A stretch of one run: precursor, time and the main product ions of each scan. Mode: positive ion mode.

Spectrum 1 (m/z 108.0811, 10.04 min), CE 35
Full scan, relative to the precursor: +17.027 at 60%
strong (>30%): 108.0811
weak (<5%): 67.0548

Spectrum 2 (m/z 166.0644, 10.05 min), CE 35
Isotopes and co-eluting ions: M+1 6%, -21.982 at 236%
strong (>30%): 100.0248 102.0224 118.0352 120.0145 120.0328 143.0303
medium (5-30%): 82.0144 84.0120 125.0200 125.0381 138.0250 161.0409
weak (<5%): 123.0406 141.0511

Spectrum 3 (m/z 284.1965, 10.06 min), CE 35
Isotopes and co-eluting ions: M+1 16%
strong (>30%): 152.0568 215.2235
medium (5-30%): 193.1334 214.0972 239.1390 241.1299
weak (<5%): 53.0538 69.9381 89.0939 109.0764 141.0085 150.0498 267.1686

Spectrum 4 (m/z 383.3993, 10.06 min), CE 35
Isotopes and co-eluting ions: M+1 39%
strong (>30%): 120.9228 137.8686 145.0859 167.9213 181.0553 193.1340 224.7918 283.8888 370.2241

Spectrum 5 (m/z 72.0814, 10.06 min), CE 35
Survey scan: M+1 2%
strong (>30%): 72.0815
medium (5-30%): 55.0550
weak (<5%): 56.0503 57.0581

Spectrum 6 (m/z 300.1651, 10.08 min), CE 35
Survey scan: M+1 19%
strong (>30%): 217.1094
medium (5-30%): 52.0362 151.1145 152.1353 234.2479 283.1754

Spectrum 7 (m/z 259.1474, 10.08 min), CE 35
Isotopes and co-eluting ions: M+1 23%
strong (>30%): 212.9760 235.9922
medium (5-30%): 57.0709 65.9103 65.9303 77.9987 85.0652 104.1125 189.1633 207.1447 217.1594 230.9875 231.1746

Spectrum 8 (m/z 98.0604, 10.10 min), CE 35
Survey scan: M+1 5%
strong (>30%): 56.9656 70.0658 98.0605
weak (<5%): 68.0502

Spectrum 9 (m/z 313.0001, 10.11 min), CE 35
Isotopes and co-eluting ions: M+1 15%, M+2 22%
strong (>30%): 91.0548 134.9992 149.0237 158.0152 176.0253 199.0418 216.9418
medium (5-30%): 56.0504 128.0019 140.9031 153.0090 181.0311 193.1339 295.1652

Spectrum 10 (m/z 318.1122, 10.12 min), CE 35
strong (>30%): 248.0438 290.0908 295.0971 313.1068
medium (5-30%): 216.2567 219.0176 230.0332 254.0336 270.0646 272.0440 272.0800 277.0759 288.0748 318.1123

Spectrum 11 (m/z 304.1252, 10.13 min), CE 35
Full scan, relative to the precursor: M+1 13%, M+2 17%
strong (>30%): 237.1195 281.1092
medium (5-30%): 166.0825 189.0748 207.0852 208.0931 226.1035 235.1038 238.1034 239.9699 257.9802 263.0990 299.1197 304.1249

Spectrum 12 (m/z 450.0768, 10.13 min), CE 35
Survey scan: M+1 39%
strong (>30%): 274.0182 290.0132 386.0344 404.0453
medium (5-30%): 152.0568 256.0078 272.0023 313.0291 328.0307 339.1001 368.0244 409.0504 422.0551 427.0616

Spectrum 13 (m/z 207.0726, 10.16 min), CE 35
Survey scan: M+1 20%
strong (>30%): 100.0247 143.0302 161.0406 184.0125
medium (5-30%): 73.0290 103.9693 118.0352 120.0142 166.0017 166.0461 184.0431 189.0176 201.9853 207.0690

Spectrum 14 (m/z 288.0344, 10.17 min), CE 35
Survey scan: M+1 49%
strong (>30%): 242.0028 265.0187
medium (5-30%): 212.9764 223.9922 247.0084 260.0135 264.9858 288.0344
weak (<5%): 235.9590

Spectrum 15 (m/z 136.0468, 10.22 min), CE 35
strong (>30%): 63.0270 64.0304 73.0291 74.0324
medium (5-30%): 64.0265
weak (<5%): 55.0186 56.0219

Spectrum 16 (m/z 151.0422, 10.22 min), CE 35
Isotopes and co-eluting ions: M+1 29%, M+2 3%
strong (>30%): 79.0219
medium (5-30%): 151.0424

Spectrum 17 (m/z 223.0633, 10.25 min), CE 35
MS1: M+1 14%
strong (>30%): 79.0218 223.0634
medium (5-30%): 73.0291

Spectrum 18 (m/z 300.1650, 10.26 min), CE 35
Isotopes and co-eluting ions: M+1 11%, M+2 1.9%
strong (>30%): 217.1059
medium (5-30%): 71.8898 71.9355 74.8880 116.9444 119.0284 120.9249 134.0194

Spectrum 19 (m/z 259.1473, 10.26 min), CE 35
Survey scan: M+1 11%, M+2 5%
strong (>30%): 212.9762 235.9922
medium (5-30%): 173.1326 217.1588 231.1740
weak (<5%): 57.0380 73.9753 126.8555 147.9710

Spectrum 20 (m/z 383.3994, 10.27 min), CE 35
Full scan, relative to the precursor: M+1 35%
strong (>30%): 73.0445 79.0712 110.9152 193.1338 224.7983 266.9577

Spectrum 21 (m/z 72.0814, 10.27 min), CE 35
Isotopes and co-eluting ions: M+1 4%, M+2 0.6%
strong (>30%): 72.0815
medium (5-30%): 55.0550
weak (<5%): 56.0503 57.0581

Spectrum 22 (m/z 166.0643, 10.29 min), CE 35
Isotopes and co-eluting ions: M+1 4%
strong (>30%): 100.0248 102.0223 118.0352 120.0144 120.0327 143.0302
medium (5-30%): 82.0144 84.0120 123.0406 125.0199 125.0382 138.0248 161.0408
weak (<5%): 138.0430

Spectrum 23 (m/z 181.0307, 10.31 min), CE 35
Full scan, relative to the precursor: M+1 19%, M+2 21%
strong (>30%): 134.9989 153.0093 158.0148 176.0253
medium (5-30%): 116.9885 181.0307

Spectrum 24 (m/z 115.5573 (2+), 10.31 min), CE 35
strong (>30%): 72.0815
medium (5-30%): 55.0550 70.0658 74.9382 92.9486 98.0605 98.0969
weak (<5%): 73.0848

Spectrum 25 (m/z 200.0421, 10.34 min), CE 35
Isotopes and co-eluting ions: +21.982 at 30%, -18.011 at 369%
strong (>30%): 136.0000 154.0103 159.0155 177.0259
medium (5-30%): 98.1168 120.9086 131.0217 132.9906 170.1109 176.9808 194.9867 200.0424

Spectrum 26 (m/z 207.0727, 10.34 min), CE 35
strong (>30%): 100.0247 143.0302 161.0408
medium (5-30%): 108.8630 118.0350 120.0144 128.1650 166.0462 184.0125 184.0431 198.9709
weak (<5%): 69.0866

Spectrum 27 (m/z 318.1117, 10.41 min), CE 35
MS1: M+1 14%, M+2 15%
strong (>30%): 248.0436 290.0906 295.0972 313.1067
medium (5-30%): 175.0453 187.0452 230.0330 254.0331 270.0644 272.0435 272.0800 277.0761 288.0749 318.1124

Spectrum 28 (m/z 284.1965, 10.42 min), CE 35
strong (>30%): 152.0566 222.2581 239.1390
medium (5-30%): 60.9484 66.0261 67.9766 70.9232 204.9113 216.1373 222.2681 226.9540 238.0081 250.0174

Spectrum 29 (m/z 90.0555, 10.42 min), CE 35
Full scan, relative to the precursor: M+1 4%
strong (>30%): 72.0815 90.0555
weak (<5%): 87.9984 88.1096

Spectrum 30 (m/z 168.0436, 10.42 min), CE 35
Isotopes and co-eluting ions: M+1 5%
strong (>30%): 102.0223 120.0327 122.0119 145.0278 163.0383
medium (5-30%): 84.0118 125.0381 140.0041 140.0223 143.0485 145.0095 163.0202 168.0438
weak (<5%): 121.9937

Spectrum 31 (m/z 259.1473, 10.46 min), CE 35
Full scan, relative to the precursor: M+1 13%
strong (>30%): 212.9760 235.9921
medium (5-30%): 112.8672 133.1013 194.9657 217.1587 217.9806 221.0480 221.0591 230.9871 231.1751
weak (<5%): 176.0303

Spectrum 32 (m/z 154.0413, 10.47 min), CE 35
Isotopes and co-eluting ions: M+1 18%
strong (>30%): 81.0176 82.0210 154.0445
medium (5-30%): 58.0659 59.0737 71.9526 79.0218 80.0252
weak (<5%): 80.0213

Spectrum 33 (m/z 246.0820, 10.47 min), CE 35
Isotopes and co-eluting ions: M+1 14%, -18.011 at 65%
strong (>30%): 119.0191 157.0345 223.0662 241.0766 246.0823
medium (5-30%): 101.0090 137.0297 143.0189 145.0348 161.0293 163.0454 175.0451 196.9735 205.0556

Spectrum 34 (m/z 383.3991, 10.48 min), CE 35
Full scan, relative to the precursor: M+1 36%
strong (>30%): 71.9575 91.9268 185.1858 193.1336 198.1775 211.9876 266.9575

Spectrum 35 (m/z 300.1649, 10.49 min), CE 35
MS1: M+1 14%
strong (>30%): 64.9453 137.9871 185.1379 268.9546 276.9575 277.9155 294.9572

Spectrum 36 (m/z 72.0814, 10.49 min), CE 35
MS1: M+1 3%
strong (>30%): 72.0814
medium (5-30%): 55.0550
weak (<5%): 57.0581

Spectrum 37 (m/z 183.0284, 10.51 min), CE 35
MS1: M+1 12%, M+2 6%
strong (>30%): 136.9964 155.0068 160.0123 178.0228
medium (5-30%): 110.0716
weak (<5%): 118.9863 135.9997 154.0104 183.0279

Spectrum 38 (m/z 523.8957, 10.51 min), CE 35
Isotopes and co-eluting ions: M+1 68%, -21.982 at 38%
strong (>30%): 69.0024 80.0334 148.1320 149.0955 185.0463 226.9644 227.0055 272.9617 297.1502 340.3653 387.9264 439.3507

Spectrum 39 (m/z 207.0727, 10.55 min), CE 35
strong (>30%): 143.0302
medium (5-30%): 82.0143 100.0248 118.0350 120.0142 161.0408 166.0463 184.0430
weak (<5%): 125.0199

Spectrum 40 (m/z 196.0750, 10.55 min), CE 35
strong (>30%): 172.9584
medium (5-30%): 72.0814 84.9667 125.0069 125.0544 132.0325 150.9764 154.9479 159.8545 173.0591 190.9693 191.0696
weak (<5%): 62.8892

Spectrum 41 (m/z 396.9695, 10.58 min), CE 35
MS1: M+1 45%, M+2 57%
strong (>30%): 59.0612 66.0403 92.1221 113.9354 168.9763 189.9988 192.9899 211.0002 216.0055 217.8614 234.0155 271.9276 301.7213 339.3813

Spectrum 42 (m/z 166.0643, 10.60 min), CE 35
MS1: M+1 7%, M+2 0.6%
strong (>30%): 100.0248 102.0223 118.0352 120.0144 120.0327 143.0302
medium (5-30%): 82.0144 84.0119 102.0040 125.0198 125.0380 138.0249 161.0408
weak (<5%): 123.0405

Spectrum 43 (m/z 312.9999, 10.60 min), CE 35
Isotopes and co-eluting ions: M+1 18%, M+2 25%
strong (>30%): 91.0547 134.9988 153.0094 158.0147 176.0255 181.0309 199.0414
medium (5-30%): 83.8883 149.0232 193.1333 226.9534 226.9649 258.8196 289.9401

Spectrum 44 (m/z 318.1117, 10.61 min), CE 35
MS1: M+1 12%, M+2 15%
strong (>30%): 248.0438 290.0906 295.0961 313.1067
medium (5-30%): 201.0070 219.0177 230.0332 254.0331 268.0488 270.0642 272.0439 272.0802 288.0751 318.1125

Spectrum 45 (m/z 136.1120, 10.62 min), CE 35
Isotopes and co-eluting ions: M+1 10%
strong (>30%): 136.1121
weak (<5%): 121.0889

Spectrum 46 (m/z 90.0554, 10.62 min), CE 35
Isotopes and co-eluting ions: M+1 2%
strong (>30%): 90.0555
medium (5-30%): 72.0815
weak (<5%): 78.0456 78.0903

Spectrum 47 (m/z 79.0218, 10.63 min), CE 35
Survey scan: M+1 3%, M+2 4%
strong (>30%): 63.9985 79.0218
medium (5-30%): 61.0114
weak (<5%): 62.0192 62.9907

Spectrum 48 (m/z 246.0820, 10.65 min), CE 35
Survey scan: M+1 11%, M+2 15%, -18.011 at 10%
strong (>30%): 119.0191 223.0661 241.0768 246.0821
medium (5-30%): 101.0088 137.0295 143.0190 145.0346 157.0346 161.0295 163.0450 175.0452 205.0558 217.1087

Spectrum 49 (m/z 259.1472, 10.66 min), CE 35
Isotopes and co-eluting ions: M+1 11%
strong (>30%): 212.9761 235.9921
medium (5-30%): 127.9371 171.1161 217.1592 219.0631
weak (<5%): 63.9622 89.9446 95.0863 143.9788 231.1749

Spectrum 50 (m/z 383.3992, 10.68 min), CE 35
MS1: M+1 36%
strong (>30%): 185.0098 193.1337 220.8034 220.8159 259.7827 266.9573 273.2259 363.8459

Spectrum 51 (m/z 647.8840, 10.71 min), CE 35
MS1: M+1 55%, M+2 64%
strong (>30%): 218.8091 290.9592
medium (5-30%): 51.0755 56.0136 77.9545 85.9575 151.9849 205.2226 218.8220 232.9713 242.2199 476.4626 528.9987 543.4365

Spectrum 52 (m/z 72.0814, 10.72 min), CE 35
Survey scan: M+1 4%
strong (>30%): 72.0815
medium (5-30%): 55.0550
weak (<5%): 57.0581

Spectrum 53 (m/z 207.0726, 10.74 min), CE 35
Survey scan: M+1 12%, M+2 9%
strong (>30%): 100.0247 143.0303
medium (5-30%): 82.0144 112.9974 118.0354 120.0143 122.9681 125.0194 138.0246 153.1968 161.0406 166.0461 184.0433 198.9704

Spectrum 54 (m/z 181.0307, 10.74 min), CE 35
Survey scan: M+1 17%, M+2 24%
strong (>30%): 134.9989 153.0094 158.0148 176.0254
medium (5-30%): 116.9886 181.0307

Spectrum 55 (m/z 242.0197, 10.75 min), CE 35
strong (>30%): 195.9877 213.9982 218.9667 219.0038 237.0146
medium (5-30%): 161.0294 172.1161 180.1749 194.9878 212.9978 213.9774 220.1662 220.1793 226.1802

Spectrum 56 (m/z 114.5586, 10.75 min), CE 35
strong (>30%): 72.0815
medium (5-30%): 55.0550 70.0659 71.0692 97.0846 98.0969
weak (<5%): 69.0705 96.0812

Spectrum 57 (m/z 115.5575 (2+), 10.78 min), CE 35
strong (>30%): 72.0815
medium (5-30%): 55.0550 70.0659 98.0969 218.7454
weak (<5%): 73.0848 74.9383 92.9487

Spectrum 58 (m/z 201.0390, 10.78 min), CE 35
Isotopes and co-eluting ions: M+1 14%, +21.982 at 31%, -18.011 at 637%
strong (>30%): 136.9964 155.0066 160.0124 178.0227
medium (5-30%): 57.0707 136.9591 154.9693 172.9801 172.9962 176.0253 178.0035 183.0280 196.0124 201.0395

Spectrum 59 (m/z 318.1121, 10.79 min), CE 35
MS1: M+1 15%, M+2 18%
strong (>30%): 248.0437 290.0905 295.0959 313.1064
medium (5-30%): 219.0167 230.0331 254.0330 268.0488 270.0642 272.0433 272.0800 288.0747 318.1117
weak (<5%): 201.0071

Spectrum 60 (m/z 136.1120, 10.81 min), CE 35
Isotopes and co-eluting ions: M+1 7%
strong (>30%): 136.1121
weak (<5%): 121.0888

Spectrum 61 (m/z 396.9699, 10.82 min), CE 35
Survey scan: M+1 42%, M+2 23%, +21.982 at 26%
strong (>30%): 55.0819 103.0043 110.9588 160.1011 192.9895 211.0002 216.0049 234.0164 239.0208 273.7833 283.1680 285.8455 350.9943 382.3959

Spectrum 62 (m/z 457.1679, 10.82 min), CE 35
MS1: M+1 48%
strong (>30%): 184.0904 214.1930
medium (5-30%): 185.0982 243.0878 252.9779 275.9939 310.1155 326.1103 354.1053 359.1342 398.0952 439.1017 457.1681
weak (<5%): 81.0341

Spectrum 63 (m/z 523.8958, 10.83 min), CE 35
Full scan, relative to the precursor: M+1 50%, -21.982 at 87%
strong (>30%): 81.0625 226.9846 227.0000 245.8864 258.0562 272.9617 444.6699 449.1634
medium (5-30%): 345.3732

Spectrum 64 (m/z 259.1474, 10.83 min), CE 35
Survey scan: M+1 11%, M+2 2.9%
strong (>30%): 212.9761 235.9922 254.0030
medium (5-30%): 74.9728 102.0197 127.9121 173.1513 217.1586 217.9941 220.2306 231.1748
weak (<5%): 68.9494

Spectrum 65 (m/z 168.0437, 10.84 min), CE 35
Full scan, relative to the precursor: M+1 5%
strong (>30%): 102.0224 120.0328 122.0120 145.0279 163.0383
medium (5-30%): 84.0120 125.0381 140.0223 143.0486 163.0202 168.0438
weak (<5%): 101.0257 104.0016 140.0042

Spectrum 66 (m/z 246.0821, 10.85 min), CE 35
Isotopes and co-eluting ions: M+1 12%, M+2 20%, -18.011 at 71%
strong (>30%): 119.0191 223.0661 241.0768 246.0823
medium (5-30%): 101.0087 137.0295 145.0343 157.0345 161.0294 163.0451 175.0454 196.9732 205.0558 222.9523

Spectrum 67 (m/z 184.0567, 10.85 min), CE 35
strong (>30%): 136.9964 137.9974 155.0068 156.0078 161.0133 161.0407 179.0238
medium (5-30%): 117.0512 118.0352 135.0616 136.0454 143.0190 161.0292 179.0508

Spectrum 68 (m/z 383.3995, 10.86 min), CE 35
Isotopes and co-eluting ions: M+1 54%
strong (>30%): 214.9990
medium (5-30%): 193.1331 196.7892 214.9865 266.9574 309.7097 313.1770 315.9652 317.0057 319.0037 335.0166 337.0123 353.0258 355.0239

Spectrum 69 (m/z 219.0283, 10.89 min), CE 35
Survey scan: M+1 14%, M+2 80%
strong (>30%): 118.0352 196.0126 214.0230 219.0284
medium (5-30%): 95.0496 100.0248 119.0191 130.0350 141.0005 141.0508 178.0024
weak (<5%): 147.9913 159.9914 166.0019

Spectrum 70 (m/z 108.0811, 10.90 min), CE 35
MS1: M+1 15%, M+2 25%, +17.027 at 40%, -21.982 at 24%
strong (>30%): 108.0812
weak (<5%): 50.9129 66.0624 100.9682

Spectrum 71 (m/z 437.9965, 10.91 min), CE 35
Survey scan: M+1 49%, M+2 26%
strong (>30%): 210.9993 239.1479 274.9607
medium (5-30%): 54.0486 84.9848 96.1100 192.9894

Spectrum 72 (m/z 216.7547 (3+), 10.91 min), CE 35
strong (>30%): 95.0496 96.0529 111.0442 142.9962 143.9996 155.0702 160.0228 161.0263 173.0809 193.9615
medium (5-30%): 187.1042 193.9900 236.2968 505.8869

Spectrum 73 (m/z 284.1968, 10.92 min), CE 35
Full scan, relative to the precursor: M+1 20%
strong (>30%): 99.9024 122.0097 142.8436 144.0203 152.0567 161.0290 204.2393 239.1384 275.9591

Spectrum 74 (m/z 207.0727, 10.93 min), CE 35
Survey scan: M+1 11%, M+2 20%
strong (>30%): 100.0247 143.0303
medium (5-30%): 53.0604 70.9930 82.0144 85.0779 118.0352 120.0144 161.0409 166.0463 184.0433 187.7786 198.9704
weak (<5%): 128.0522

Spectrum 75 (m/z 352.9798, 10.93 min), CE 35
strong (>30%): 159.8641 192.9897 211.0002 216.0055 216.8989 216.9125 234.0156 239.0210 301.9941
medium (5-30%): 62.9451 78.9402 123.8829 127.9254 220.1046

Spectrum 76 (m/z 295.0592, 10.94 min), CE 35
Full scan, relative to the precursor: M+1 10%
strong (>30%): 69.0454
medium (5-30%): 214.9268 266.9572 295.0591

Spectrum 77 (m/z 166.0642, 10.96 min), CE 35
strong (>30%): 100.0248 102.0223 118.0352 120.0327 143.0302
medium (5-30%): 82.0144 84.0119 102.0040 120.0144 123.0406 125.0197 125.0381 138.0249 161.0408

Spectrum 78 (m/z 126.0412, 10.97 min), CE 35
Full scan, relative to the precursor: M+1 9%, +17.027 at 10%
strong (>30%): 101.0255 102.0222 103.0256 119.0361 120.0327 121.0151 121.0360
medium (5-30%): 83.0152 85.0514 103.0192 112.9300 120.0142 121.0305 126.0414

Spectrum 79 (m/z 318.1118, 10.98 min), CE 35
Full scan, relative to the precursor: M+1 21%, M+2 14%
strong (>30%): 248.0439 290.0904 295.0958 313.1064
medium (5-30%): 219.0173 230.0332 254.0330 268.0490 270.0644 272.0436 272.0799 288.0743 312.9938 318.1118

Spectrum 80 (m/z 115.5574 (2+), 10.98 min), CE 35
strong (>30%): 72.0815
medium (5-30%): 55.0551 70.0658 92.9486 98.0969 215.4221
weak (<5%): 73.0847 74.9382 133.9748

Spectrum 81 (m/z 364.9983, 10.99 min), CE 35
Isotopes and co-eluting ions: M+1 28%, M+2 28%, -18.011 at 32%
strong (>30%): 77.8845 116.0621 125.9441 193.1333 254.0027 271.0889 273.8192 277.0186 297.9659 300.7309 301.9981
medium (5-30%): 57.0320 128.8264 170.0931

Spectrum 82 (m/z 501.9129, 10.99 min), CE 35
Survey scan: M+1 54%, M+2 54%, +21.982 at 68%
strong (>30%): 58.9272 100.8496 157.0173 194.8544 223.0887 226.9908 250.9797 294.9570 403.0363 466.9128

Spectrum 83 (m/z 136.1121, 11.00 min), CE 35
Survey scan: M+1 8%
strong (>30%): 136.1121
weak (<5%): 121.0888

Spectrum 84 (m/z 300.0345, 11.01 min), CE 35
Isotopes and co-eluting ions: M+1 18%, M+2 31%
strong (>30%): 254.0030 277.0187
medium (5-30%): 235.9925 259.0080 272.0128 276.9859 300.0348
weak (<5%): 219.0198 220.9430 258.9753 276.9575 295.0359

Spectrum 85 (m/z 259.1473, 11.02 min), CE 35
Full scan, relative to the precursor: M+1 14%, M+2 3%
strong (>30%): 212.9763 235.9921 254.0029
medium (5-30%): 214.0232 217.9945 219.0274
weak (<5%): 108.8726 217.1591 217.9824 219.0179 230.9862

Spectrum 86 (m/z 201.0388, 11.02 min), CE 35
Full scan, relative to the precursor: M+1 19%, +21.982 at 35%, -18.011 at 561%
strong (>30%): 136.9590 136.9964 154.9690 155.0068 160.0124 178.0225 196.0126
medium (5-30%): 154.9632 156.0328 177.9852 178.0029 178.0142 183.0283 201.0396

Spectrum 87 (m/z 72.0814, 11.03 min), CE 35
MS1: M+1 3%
strong (>30%): 72.0815
medium (5-30%): 55.0550
weak (<5%): 56.0503 57.0581

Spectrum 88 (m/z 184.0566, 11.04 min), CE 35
strong (>30%): 136.9965 137.9975 155.0068 156.0079 161.0134 161.0406 179.0238
medium (5-30%): 117.0511 118.0351 135.0616 136.0455 143.0302 178.0228 179.0514

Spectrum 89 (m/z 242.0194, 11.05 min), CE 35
strong (>30%): 180.1747 195.9879 196.0122 213.9984 218.9665 219.0044 226.1802 237.0149
medium (5-30%): 143.0189 161.0296 194.9874 212.9980 219.0287 242.0201

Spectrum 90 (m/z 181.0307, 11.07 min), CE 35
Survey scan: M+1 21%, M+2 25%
strong (>30%): 134.9989 153.0094 158.0148 176.0254
medium (5-30%): 116.9885
weak (<5%): 181.0307

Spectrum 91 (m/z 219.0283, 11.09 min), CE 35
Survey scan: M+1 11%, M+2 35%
strong (>30%): 118.0351 196.0125 214.0229 219.0284
medium (5-30%): 100.0248 130.0349 141.0507 147.9913 178.0017 215.7484
weak (<5%): 95.0496 132.0505 141.0003 178.0144

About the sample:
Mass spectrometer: Q Exactive
This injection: run type: standard; method: HILIC positive mode DDA; material: standard mix of compounds in water; chromatography: HILIC; SeQuant ZIC- pHILIC (150 x 2.1mm,5um); sample source: Standards
Study: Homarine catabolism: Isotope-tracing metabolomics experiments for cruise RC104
